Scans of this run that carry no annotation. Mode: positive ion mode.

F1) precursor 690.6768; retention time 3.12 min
120.046  22, 195.089  14, 212.118  12, 226.098  23, 269.090  18, 278.134  17, 323.158  24, 331.149  39, 363.168  11, 364.176  18, 380.161  15, 395.221  13, 397.157  14, 428.207  100, 429.209  26, 485.235  14, 673.343  18, 682.353  14

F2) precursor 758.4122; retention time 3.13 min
70.021  5, 199.084  12, 215.117  4, 217.112  21, 227.082  31, 229.098  7, 229.134  7, 245.109  14, 247.110  5, 268.148  10, 326.158  4, 344.170  100, 345.173  18, 387.229  4, 491.246  7, 588.302  27, 589.303  11, 758.411  5

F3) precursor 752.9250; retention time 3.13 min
215.117  100, 216.120  13, 226.098  21, 229.134  10, 316.173  15, 340.150  38, 344.170  35, 425.243  12, 453.240  37, 454.244  10, 522.264  10, 588.302  15, 635.351  18, 636.345  13, 638.352  27, 639.353  10, 653.362  42, 654.365  15

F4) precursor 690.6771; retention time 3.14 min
120.047  20, 195.089  13, 212.117  13, 226.098  22, 269.090  21, 278.134  17, 296.146  12, 323.158  23, 331.149  42, 380.161  16, 395.220  14, 397.156  18, 428.207  100, 429.208  26, 485.234  16, 673.344  20, 682.351  15, 682.853  14

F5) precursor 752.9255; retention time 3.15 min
215.117  100, 216.120  12, 226.098  19, 316.173  13, 340.150  33, 425.243  12, 453.240  36, 454.243  9, 522.264  10, 537.301  10, 540.275  9, 620.338  8, 635.352  16, 636.342  12, 638.351  25, 639.354  8, 653.363  36, 654.365  15

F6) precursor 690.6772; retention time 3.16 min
120.046  22, 195.089  16, 212.117  14, 226.098  20, 269.090  19, 278.134  14, 296.146  13, 323.158  26, 331.149  40, 380.162  14, 395.220  14, 397.156  16, 428.207  100, 429.209  26, 485.235  13, 673.345  19, 682.352  17, 682.853  12

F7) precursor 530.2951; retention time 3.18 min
70.021  20, 86.056  3, 110.036  8, 116.036  7, 120.047  12, 127.054  43, 129.069  5, 155.053  54, 156.055  5, 183.124  7, 217.112  6, 229.134  100, 230.137  13, 245.108  3, 274.138  4, 284.123  9, 302.136  6, 376.213  4

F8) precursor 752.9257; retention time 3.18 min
215.117  100, 216.120  12, 226.098  21, 229.133  10, 230.094  9, 316.173  14, 340.151  33, 425.243  9, 428.207  9, 453.240  33, 537.299  9, 540.273  9, 635.352  18, 636.343  13, 638.353  24, 639.355  8, 653.363  31, 654.365  13

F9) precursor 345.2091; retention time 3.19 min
70.021  27, 86.056  9, 110.035  98, 111.039  5, 116.036  11, 138.035  10, 166.034  11, 178.108  38, 183.124  10, 206.106  8, 211.121  5, 223.134  100, 224.137  11, 229.134  29, 234.104  9, 251.132  91, 252.134  10, 330.180  5

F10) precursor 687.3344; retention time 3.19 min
70.021  6, 167.054  6, 183.124  6, 212.081  15, 217.060  17, 223.134  8, 229.134  100, 230.137  13, 251.132  13, 288.103  7, 331.149  5, 428.207  11, 439.285  9, 440.244  17, 441.247  5, 461.281  7, 534.217  13, 647.304  5

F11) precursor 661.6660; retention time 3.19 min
120.047  17, 147.046  12, 229.134  12, 244.110  73, 245.112  12, 269.089  12, 278.134  14, 296.146  11, 341.170  100, 342.173  19, 363.166  8, 377.209  7, 380.162  10, 395.220  9, 397.156  9, 485.235  8, 623.811  6, 632.817  7

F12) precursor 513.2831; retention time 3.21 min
70.021  10, 120.046  16, 171.122  32, 195.089  8, 199.121  9, 209.070  6, 217.112  15, 227.081  6, 245.095  100, 246.099  12, 342.170  30, 343.174  8, 358.203  10, 427.263  15, 455.260  32, 456.262  9, 472.287  16, 486.266  7

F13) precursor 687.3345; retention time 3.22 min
120.047  8, 183.124  7, 212.081  9, 217.060  13, 223.134  14, 226.098  6, 229.134  100, 230.138  12, 251.132  24, 269.090  7, 323.158  7, 331.149  11, 428.207  27, 439.286  17, 440.243  10, 461.282  12, 534.217  8, 685.369  19

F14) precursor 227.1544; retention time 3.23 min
69.026  9, 72.001  10, 84.040  3, 86.056  92, 96.043  3, 98.058  14, 112.076  4, 112.999  10, 114.007  6, 114.056  34, 126.058  5, 154.130  100, 155.133  6, 170.078  4, 182.058  6, 182.128  16, 199.156  10, 227.153  7

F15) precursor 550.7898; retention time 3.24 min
70.021  12, 133.029  7, 136.044  23, 155.052  18, 183.123  19, 213.065  16, 217.112  15, 230.093  100, 231.096  12, 235.124  16, 245.109  12, 252.116  13, 263.121  10, 337.212  39, 338.215  8, 361.154  10, 365.208  25, 399.195  8

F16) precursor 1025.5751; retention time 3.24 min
245.096  7, 342.169  12, 355.152  5, 373.162  6, 455.260  14, 486.267  5, 555.330  5, 583.323  39, 584.325  15, 653.403  10, 682.396  11, 781.464  40, 782.467  20, 783.469  5, 827.435  100, 828.437  49, 829.440  13, 1025.574  43

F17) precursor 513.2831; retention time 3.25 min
70.021  13, 86.056  8, 120.046  21, 171.122  33, 195.088  9, 199.119  9, 209.069  7, 217.111  18, 227.082  9, 245.095  100, 246.099  14, 342.169  29, 358.202  11, 427.264  14, 455.260  31, 456.263  10, 472.288  16, 486.267  9

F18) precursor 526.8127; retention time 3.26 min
70.021  15, 86.056  10, 155.053  6, 169.106  7, 171.086  5, 183.124  6, 229.134  100, 230.137  15, 240.138  4, 313.679  9, 342.191  5, 376.208  4, 393.216  4, 398.736  5, 410.244  5, 441.756  9, 442.258  5, 523.332  6

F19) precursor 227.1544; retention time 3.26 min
69.026  7, 72.001  15, 86.056  95, 98.058  20, 112.075  3, 112.999  9, 114.007  5, 114.056  45, 126.059  5, 154.130  100, 155.132  6, 164.116  3, 170.078  3, 182.059  7, 182.128  32, 199.157  7, 225.117  4, 227.154  12

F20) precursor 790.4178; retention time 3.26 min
120.047  9, 136.044  8, 155.052  12, 217.112  7, 229.134  63, 230.137  8, 233.108  16, 245.110  9, 261.106  23, 286.161  29, 383.220  100, 384.223  24, 408.184  9, 505.241  6, 530.295  14, 531.297  6, 562.265  5, 790.417  75

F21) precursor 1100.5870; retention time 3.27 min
217.112  8, 230.093  19, 245.109  9, 263.122  8, 337.212  30, 360.182  8, 365.208  49, 366.211  10, 440.244  8, 594.324  100, 595.325  40, 596.325  8, 609.340  16, 838.451  34, 839.453  18, 871.477  18, 872.482  8, 1100.584  63

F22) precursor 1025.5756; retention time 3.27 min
197.105  9, 245.101  9, 342.171  19, 344.172  10, 428.208  13, 455.259  19, 554.330  13, 583.323  56, 584.326  14, 653.401  12, 682.393  48, 683.395  19, 781.463  39, 782.468  19, 827.434  100, 828.437  50, 829.444  17, 1025.575  87

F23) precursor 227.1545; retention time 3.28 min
72.001  38, 86.056  100, 98.058  27, 112.076  10, 112.999  8, 114.007  5, 114.056  74, 115.059  4, 126.059  5, 138.084  4, 154.130  91, 155.133  6, 164.115  4, 181.144  3, 182.059  14, 182.128  49, 199.157  11, 227.154  11

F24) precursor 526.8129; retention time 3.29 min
70.021  11, 86.056  9, 155.052  5, 169.106  6, 171.086  4, 183.124  6, 229.134  100, 230.137  13, 313.679  7, 336.193  4, 342.191  4, 376.208  4, 393.216  4, 398.736  5, 410.243  5, 441.756  9, 442.258  5, 523.331  5

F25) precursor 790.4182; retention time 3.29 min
120.046  9, 136.044  10, 155.053  13, 217.112  8, 229.134  70, 230.137  8, 233.108  17, 245.110  10, 261.106  22, 286.161  32, 383.219  100, 384.223  24, 390.171  6, 408.183  10, 530.295  18, 562.265  6, 627.351  6, 790.418  72

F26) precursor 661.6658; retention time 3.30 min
120.046  20, 136.044  8, 147.046  13, 183.124  9, 195.088  8, 229.134  11, 244.110  78, 245.111  13, 269.089  16, 278.133  17, 296.146  10, 341.170  100, 342.174  20, 363.166  10, 395.220  12, 397.159  11, 485.233  9, 526.266  9

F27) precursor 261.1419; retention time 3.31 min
86.056  7, 91.015  5, 98.937  3, 103.017  13, 105.033  9, 112.999  11, 114.006  4, 114.056  5, 120.047  100, 121.050  6, 129.037  2, 132.048  8, 146.065  2, 170.078  3, 188.118  26, 189.122  2, 216.116  4, 233.144  3

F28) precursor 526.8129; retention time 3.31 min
70.021  13, 86.056  10, 155.053  5, 169.106  6, 171.085  5, 183.124  6, 229.134  100, 230.137  11, 240.138  4, 313.678  5, 314.181  4, 342.191  4, 376.208  4, 398.735  4, 410.243  5, 441.756  8, 442.259  5, 523.332  6

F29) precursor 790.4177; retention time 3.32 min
120.046  13, 136.044  15, 155.052  13, 183.123  6, 217.109  9, 229.134  67, 230.136  8, 233.110  17, 244.110  8, 245.108  9, 261.106  18, 286.161  33, 287.165  6, 383.219  100, 384.222  23, 408.183  9, 530.293  12, 790.419  69

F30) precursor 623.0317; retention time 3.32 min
269.919  6, 289.928  8, 331.941  12, 335.115  8, 351.949  9, 353.944  6, 393.962  25, 413.969  16, 415.966  14, 455.982  21, 475.989  25, 477.984  41, 497.752  6, 540.003  100, 541.007  9, 558.015  33, 581.800  8, 623.031  96

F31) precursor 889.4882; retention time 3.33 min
155.053  5, 217.112  11, 229.134  32, 230.138  4, 235.124  5, 245.109  11, 263.121  10, 286.161  14, 337.211  4, 360.181  8, 365.208  4, 383.220  100, 384.223  21, 399.194  6, 530.295  5, 627.350  34, 628.353  13, 889.487  18

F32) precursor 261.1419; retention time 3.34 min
84.999  3, 86.056  12, 91.014  5, 98.937  5, 103.017  13, 105.033  9, 112.999  14, 114.007  4, 114.056  5, 120.047  100, 121.050  5, 132.049  5, 148.046  2, 170.078  5, 188.118  37, 189.122  3, 216.116  3, 233.145  3

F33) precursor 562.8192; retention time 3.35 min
70.021  21, 118.051  20, 120.046  21, 171.122  84, 199.084  62, 199.120  31, 217.112  25, 227.082  84, 229.098  30, 245.109  35, 326.159  21, 342.170  57, 344.170  100, 427.263  24, 455.260  70, 456.263  25, 472.287  42, 555.327  23

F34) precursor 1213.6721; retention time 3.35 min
230.093  11, 337.212  18, 365.208  32, 366.212  6, 399.194  5, 577.298  5, 594.324  100, 595.327  31, 596.331  6, 609.339  13, 610.342  5, 838.450  30, 839.454  14, 984.562  14, 985.566  9, 1001.515  10, 1002.520  6, 1213.671  46

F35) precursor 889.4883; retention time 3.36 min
155.053  5, 217.112  11, 229.134  33, 230.138  4, 235.124  5, 245.110  11, 263.121  10, 286.161  14, 337.211  3, 360.181  8, 383.220  100, 384.223  22, 385.225  3, 399.194  6, 530.294  6, 627.350  32, 628.354  13, 889.487  17

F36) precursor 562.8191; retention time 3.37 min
70.021  29, 118.052  22, 120.046  24, 171.122  93, 199.084  65, 199.120  36, 217.112  27, 227.082  85, 229.098  34, 245.108  41, 326.159  24, 342.170  61, 344.170  100, 427.263  30, 455.259  81, 456.264  23, 472.288  39, 555.328  23

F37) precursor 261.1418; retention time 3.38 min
70.021  11, 84.039  8, 86.055  14, 91.014  13, 98.937  76, 99.940  7, 103.017  20, 110.036  10, 113.001  10, 116.951  33, 120.047  100, 121.049  12, 132.049  11, 134.965  19, 156.047  7, 170.040  7, 181.052  9, 188.117  29

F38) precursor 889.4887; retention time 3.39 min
155.053  5, 217.112  12, 229.134  35, 230.137  4, 235.124  5, 245.110  11, 263.122  10, 286.161  15, 337.211  3, 360.182  8, 383.220  100, 384.223  21, 385.226  3, 399.195  5, 530.295  5, 627.351  30, 628.354  12, 889.488  14

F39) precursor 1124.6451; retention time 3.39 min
342.170  11, 344.171  11, 454.225  6, 455.259  14, 472.234  10, 472.285  5, 555.327  5, 583.323  43, 584.326  15, 653.404  8, 682.394  6, 781.465  50, 782.467  23, 783.470  6, 926.504  100, 927.508  50, 928.509  18, 1124.644  44

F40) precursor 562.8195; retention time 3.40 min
70.021  41, 120.046  39, 136.044  38, 171.122  68, 199.084  53, 199.119  31, 217.112  30, 227.082  70, 229.097  39, 229.134  45, 230.094  29, 244.110  44, 245.110  54, 326.159  27, 342.171  62, 344.169  100, 455.258  65, 472.287  44

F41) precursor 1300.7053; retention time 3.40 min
230.094  11, 300.177  11, 337.211  18, 365.208  32, 440.241  6, 463.252  6, 577.296  7, 594.323  100, 595.326  30, 596.326  8, 609.340  15, 610.342  6, 838.450  31, 839.453  18, 1001.517  8, 1071.602  11, 1072.599  7, 1300.701  47

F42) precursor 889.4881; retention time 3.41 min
155.053  5, 217.112  12, 229.134  35, 230.137  5, 235.124  5, 245.109  12, 263.121  10, 286.160  16, 337.210  3, 360.182  7, 383.220  100, 384.223  22, 385.226  3, 399.195  6, 530.294  6, 627.350  30, 628.353  11, 889.487  15

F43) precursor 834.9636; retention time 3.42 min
136.044  78, 169.106  25, 181.072  44, 197.105  24, 229.134  96, 230.137  15, 258.091  16, 275.086  21, 292.114  100, 293.118  14, 310.200  13, 421.165  80, 422.170  17, 617.292  15, 624.877  28, 625.378  31, 730.382  21, 834.962  52

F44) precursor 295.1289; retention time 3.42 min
84.999  3, 86.057  2, 91.015  3, 103.017  9, 105.033  2, 110.036  2, 112.999  12, 118.031  2, 120.047  100, 121.050  6, 130.033  15, 131.039  5, 144.050  2, 148.045  3, 204.068  2, 205.077  3, 222.107  16, 267.133  2

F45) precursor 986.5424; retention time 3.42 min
211.121  7, 217.111  9, 245.108  9, 263.122  11, 337.212  29, 360.180  10, 365.208  55, 366.211  14, 383.219  7, 399.194  7, 480.277  100, 481.280  28, 609.338  10, 627.348  9, 724.405  32, 725.409  13, 871.475  8, 986.540  43

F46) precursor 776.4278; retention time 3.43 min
70.022  15, 136.045  18, 183.124  11, 215.117  14, 229.135  19, 230.093  35, 244.110  53, 245.095  100, 246.099  16, 296.183  19, 331.147  14, 341.171  13, 342.170  12, 428.205  16, 455.256  11, 583.322  27, 725.419  20, 726.424  14

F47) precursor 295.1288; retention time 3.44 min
70.021  3, 84.040  2, 84.999  3, 91.015  5, 98.938  3, 103.017  10, 112.999  11, 120.047  100, 121.050  8, 130.032  14, 131.017  2, 131.040  6, 144.051  3, 148.046  3, 205.077  3, 222.106  13, 223.110  2, 253.150  2

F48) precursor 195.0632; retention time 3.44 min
69.001  2, 70.021  6, 72.892  3, 83.019  7, 91.014  2, 98.022  8, 109.004  5, 110.035  29, 111.019  2, 123.010  21, 124.077  4, 132.927  4, 138.035  100, 139.037  6, 150.939  5, 153.035  2, 154.044  6, 195.064  32

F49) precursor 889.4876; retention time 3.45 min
70.021  5, 155.052  6, 217.111  13, 229.135  34, 230.094  6, 235.125  5, 244.109  7, 245.108  14, 263.121  11, 286.160  11, 360.181  9, 383.219  100, 384.222  20, 399.192  5, 530.295  6, 627.350  33, 628.354  13, 889.487  15

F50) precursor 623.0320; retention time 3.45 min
289.927  8, 290.913  5, 329.947  5, 331.942  14, 333.938  5, 351.948  10, 353.946  5, 393.962  26, 413.970  16, 415.965  15, 455.981  22, 457.978  7, 475.989  25, 477.984  39, 540.003  100, 541.005  10, 558.014  33, 623.031  96

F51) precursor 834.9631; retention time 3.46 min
86.056  20, 136.043  53, 169.106  22, 181.072  29, 197.105  24, 211.122  25, 229.133  100, 230.093  38, 244.111  28, 292.114  84, 293.119  23, 341.170  21, 342.172  30, 360.183  26, 421.165  46, 428.208  25, 624.880  20, 834.966  35

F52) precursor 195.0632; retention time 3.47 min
70.021  5, 70.915  2, 72.892  2, 83.019  6, 98.022  3, 109.003  5, 110.035  29, 111.020  2, 123.009  15, 132.925  4, 137.040  3, 138.034  100, 139.039  4, 150.939  4, 153.036  2, 154.044  7, 180.074  2, 195.063  19

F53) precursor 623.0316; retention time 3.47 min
287.932  4, 289.929  6, 331.941  12, 333.938  5, 351.948  11, 353.946  5, 373.955  5, 393.961  24, 413.969  13, 415.965  14, 455.982  20, 457.977  7, 475.988  21, 477.985  38, 540.003  100, 541.007  9, 558.015  33, 623.032  88

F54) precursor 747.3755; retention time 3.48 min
70.021  10, 86.055  9, 116.036  6, 120.047  5, 129.070  5, 136.043  8, 183.123  8, 211.121  7, 229.136  7, 233.108  100, 234.111  18, 261.105  42, 262.108  8, 279.116  8, 372.181  9, 376.177  23, 377.181  7, 469.240  13

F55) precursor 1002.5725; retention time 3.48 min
213.138  8, 217.112  7, 229.134  25, 245.109  8, 286.161  10, 376.213  7, 383.220  100, 384.223  23, 399.194  8, 408.184  6, 473.271  5, 530.294  6, 620.346  8, 627.350  44, 628.353  18, 790.418  16, 791.420  8, 1002.573  28

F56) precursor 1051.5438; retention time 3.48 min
155.053  12, 211.123  9, 217.112  11, 229.134  26, 230.095  15, 244.109  12, 245.099  17, 286.160  9, 326.192  9, 331.148  9, 341.171  11, 365.211  9, 383.219  100, 384.223  26, 428.206  30, 627.348  25, 628.346  11, 1047.537  9

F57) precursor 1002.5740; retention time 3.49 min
213.138  8, 217.111  10, 229.135  29, 245.109  8, 286.161  11, 376.213  7, 383.220  100, 384.223  23, 399.195  7, 408.184  6, 473.271  6, 530.295  6, 620.345  6, 627.350  42, 628.353  16, 790.417  14, 791.418  7, 1002.572  24

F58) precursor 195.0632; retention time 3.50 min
70.021  4, 83.019  11, 90.909  2, 98.021  3, 109.004  5, 110.036  23, 111.021  2, 123.009  19, 124.077  3, 132.927  4, 138.035  100, 139.038  5, 141.108  2, 150.939  5, 154.043  4, 168.952  2, 169.107  2, 195.063  24

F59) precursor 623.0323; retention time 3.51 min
289.929  8, 290.913  5, 331.942  13, 333.937  4, 351.949  10, 353.946  5, 393.962  22, 413.969  14, 415.964  13, 455.982  22, 457.977  7, 475.989  23, 477.984  40, 540.003  100, 541.004  11, 558.015  33, 559.018  4, 623.031  81

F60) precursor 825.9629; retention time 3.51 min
197.105  11, 199.084  15, 227.082  30, 229.097  12, 230.093  32, 244.110  14, 296.182  24, 331.149  19, 344.170  100, 345.174  20, 395.258  14, 583.323  45, 584.326  17, 626.351  16, 707.409  25, 708.407  14, 725.423  52, 726.425  19

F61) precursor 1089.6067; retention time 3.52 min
201.100  9, 229.135  23, 245.109  6, 286.161  9, 300.178  21, 383.220  100, 384.223  20, 399.195  6, 408.184  5, 463.250  8, 560.307  6, 627.350  50, 628.354  18, 707.378  10, 708.381  5, 790.416  13, 791.420  7, 1089.606  27

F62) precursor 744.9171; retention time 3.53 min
70.021  8, 169.107  62, 170.110  7, 197.105  16, 229.134  100, 230.137  12, 310.199  6, 338.123  39, 339.124  8, 409.200  41, 410.203  11, 437.197  59, 438.200  16, 550.286  13, 607.310  7, 624.877  7, 625.375  8, 686.399  11

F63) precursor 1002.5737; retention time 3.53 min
213.138  9, 217.111  9, 229.134  31, 230.092  10, 245.107  11, 286.161  10, 376.213  6, 383.220  100, 384.222  19, 399.195  7, 473.270  6, 530.295  7, 620.346  7, 627.349  41, 628.354  18, 790.416  16, 791.423  8, 1002.572  24

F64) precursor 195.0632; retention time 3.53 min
69.000  3, 70.021  3, 72.893  2, 83.020  10, 98.022  3, 109.003  6, 110.035  28, 111.021  2, 123.009  18, 124.079  2, 132.928  3, 138.035  100, 139.036  3, 150.940  4, 152.077  1, 154.044  3, 169.106  2, 195.063  23

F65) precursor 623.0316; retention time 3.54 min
289.929  8, 290.912  5, 291.923  5, 331.941  13, 333.937  5, 351.949  10, 393.962  24, 395.958  5, 413.970  14, 415.964  15, 455.982  21, 457.978  6, 475.989  23, 477.984  39, 540.003  100, 541.006  10, 558.015  34, 623.032  94

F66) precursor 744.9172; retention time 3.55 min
70.021  13, 169.106  65, 170.109  8, 183.124  9, 197.104  19, 229.134  100, 230.093  8, 230.138  17, 244.111  10, 338.123  39, 409.199  41, 410.201  9, 437.195  58, 438.198  14, 550.286  14, 607.308  8, 624.877  9, 686.399  9

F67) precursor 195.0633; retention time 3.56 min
69.001  3, 70.022  4, 83.020  10, 97.001  2, 98.021  3, 109.004  6, 110.035  27, 123.009  19, 124.079  3, 132.925  5, 138.035  100, 139.038  4, 150.938  5, 151.057  8, 153.037  2, 154.044  6, 169.107  2, 195.064  23

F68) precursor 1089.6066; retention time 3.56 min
229.134  26, 245.096  34, 286.162  11, 300.177  26, 332.132  27, 360.180  12, 383.220  100, 384.223  27, 455.257  9, 560.307  12, 583.322  20, 627.349  57, 628.355  22, 707.379  17, 790.417  13, 827.435  19, 914.467  12, 1089.604  33

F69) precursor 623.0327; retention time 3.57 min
287.933  4, 289.928  7, 290.912  5, 331.942  13, 333.937  5, 351.949  9, 393.962  20, 395.958  4, 413.968  15, 415.964  13, 455.982  19, 457.978  7, 475.989  20, 477.984  40, 540.003  100, 541.003  9, 558.014  28, 623.032  91

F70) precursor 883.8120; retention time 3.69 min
173.102  38, 198.101  14, 226.098  61, 227.083  32, 340.151  93, 341.153  16, 344.170  100, 345.175  19, 425.244  32, 453.240  67, 454.242  19, 635.349  12, 653.363  22, 816.771  47, 817.105  70, 817.439  53, 817.773  32, 818.104  13

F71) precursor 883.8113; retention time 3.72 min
173.102  36, 199.083  17, 226.098  55, 227.082  34, 229.133  16, 245.094  22, 340.150  78, 344.170  100, 345.173  19, 425.243  30, 453.239  53, 454.241  15, 583.322  36, 653.363  16, 816.772  19, 817.100  22, 817.440  17, 817.775  17

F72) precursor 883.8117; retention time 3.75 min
173.102  25, 183.123  20, 199.083  24, 226.099  36, 227.082  53, 229.134  26, 230.094  27, 244.110  25, 245.096  51, 340.149  33, 342.167  23, 344.170  100, 392.172  30, 425.245  27, 453.240  42, 455.258  32, 583.322  69, 653.361  24

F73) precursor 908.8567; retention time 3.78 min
197.102  25, 226.098  29, 227.081  47, 229.136  29, 230.093  29, 244.111  23, 245.095  66, 296.182  39, 340.151  42, 344.170  100, 453.239  31, 457.259  22, 472.279  23, 583.322  80, 584.323  27, 638.355  21, 653.359  33, 827.436  23

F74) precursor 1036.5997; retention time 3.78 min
227.082  14, 229.134  14, 245.094  100, 246.097  19, 308.181  12, 342.165  12, 344.169  49, 345.175  13, 428.208  15, 455.260  13, 583.322  51, 584.324  19, 638.349  22, 827.434  33, 828.438  15, 926.505  17, 1032.614  32, 1033.623  14

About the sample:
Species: Paenibacillus
Mass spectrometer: impact HD
Material: bacterial culture extract
Time: 96 h
Medium: BHI
Project: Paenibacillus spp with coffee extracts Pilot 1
